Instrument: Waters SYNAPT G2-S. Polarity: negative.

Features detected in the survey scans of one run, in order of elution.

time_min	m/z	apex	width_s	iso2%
0.32	669.461	1.2e2	15	-
0.37	396.146	2.8e2	12	-
0.37	380.160	2.6e2	12	-
0.42	255.063	2.5e2	12	-
0.47	461.161	4.4e2	26	-
0.55	164.928	4.4e2	37	-
0.55	337.167	3.3e2	40	-
0.55	156.895	2.6e2	64	-
0.55	223.029	2.4e2	29	-
0.65	394.176	5.4e2	23	-
0.65	383.145	5.0e2	23	-
0.65	214.019	4.3e2	23	-
0.70	164.957	4.5e2	15	-
0.70	573.116	3.9e2	23	-
0.70	381.157	2.1e2	38	-
0.75	262.075	5.1e2	12	-
0.75	78.959	4.4e2	29	-
0.75	174.002	4.3e2	9	-
0.75	116.921	3.5e2	44	-
0.75	216.046	2.7e2	44	-
0.75	279.088	2.2e2	15	-
0.81	354.220	2.4e2	12	-
0.81	488.309	2.4e2	44	-
0.81	180.991	2.3e2	52	-
0.81	313.105	1.8e2	41	-
0.81	238.073	1.6e2	38	-
0.81	261.040	1.3e2	23	-
0.86	226.801	4.5e2	44	-
0.86	287.069	2.7e2	44	-
0.86	159.894	2.7e2	41	-
0.86	218.983	2.4e2	41	-
0.86	351.188	1.8e2	44	-
0.91	119.976	3.9e2	44	-
0.91	135.971	3.5e2	44	-
0.91	616.237	3.5e2	44	-
0.91	134.895	3.3e2	26	-
0.91	381.248	2.9e2	26	-
0.91	313.239	2.7e2	35	-
0.91	170.834	2.4e2	17	-
0.91	133.014	2.2e2	41	-
0.91	431.193	2.2e2	35	-
0.91	788.972	2.1e2	17	-
0.91	274.981	2.0e2	29	-
0.91	158.892	1.8e2	35	-
0.91	666.063	1.6e2	35	-
0.91	307.137	1.1e2	35	-
0.96	172.831	2.7e2	14	-
0.96	285.207	2.6e2	35	-
0.96	363.221	2.4e2	41	-
0.96	381.171	2.2e2	32	-
0.96	207.068	2.1e2	41	-
0.96	395.249	2.1e2	35	-
0.96	261.131	1.9e2	35	-
0.96	253.145	1.6e2	38	-
0.96	618.233	1.6e2	29	-
1.04	580.259	5.4e2	20	-
1.04	410.162	5.1e2	14	-
1.04	337.185	4.2e2	32	-
1.04	295.229	4.1e2	32	-
1.04	335.191	3.0e2	35	-
1.04	165.020	2.4e2	41	-
1.04	361.167	2.3e2	44	-
1.04	554.264	2.3e2	38	-
1.04	455.143	2.2e2	29	-
1.04	179.071	2.1e2	32	-
1.04	164.896	2.1e2	29	-
1.04	68.996	1.9e2	29	-
1.04	651.299	1.8e2	32	-
1.04	231.932	1.8e2	41	-
1.04	295.178	1.8e2	32	-
1.04	311.224	1.6e2	32	-
1.04	409.147	1.6e2	32	-
1.04	640.629	1.5e2	17	-
1.04	533.385	1.2e2	20	-
1.09	349.204	5.7e2	17	-
1.09	269.213	4.9e2	38	-
1.09	356.162	4.2e2	35	-
1.09	611.313	3.4e2	44	-
1.09	160.893	2.7e2	49	-
1.09	335.188	2.6e2	35	-
1.09	211.098	2.6e2	38	-
1.09	101.934	2.0e2	44	-
1.09	207.139	2.0e2	41	-
1.09	255.064	2.0e2	66	-
1.09	293.141	1.9e2	38	-
1.09	350.125	1.9e2	23	-
1.09	461.156	1.9e2	32	-
1.09	249.808	1.9e2	32	-
1.09	485.281	1.8e2	26	-
1.09	296.044	1.5e2	32	-
1.09	379.217	1.4e2	35	-
1.09	199.098	1.2e2	24	-
1.14	367.231	5.2e2	35	-
1.14	342.202	5.0e2	18	-
1.14	743.415	4.6e2	15	-
1.14	475.175	4.4e2	20	-
1.14	424.178	4.2e2	21	-
1.14	289.143	3.5e2	44	-
1.14	103.977	2.9e2	41	-
1.14	195.139	2.4e2	24	-
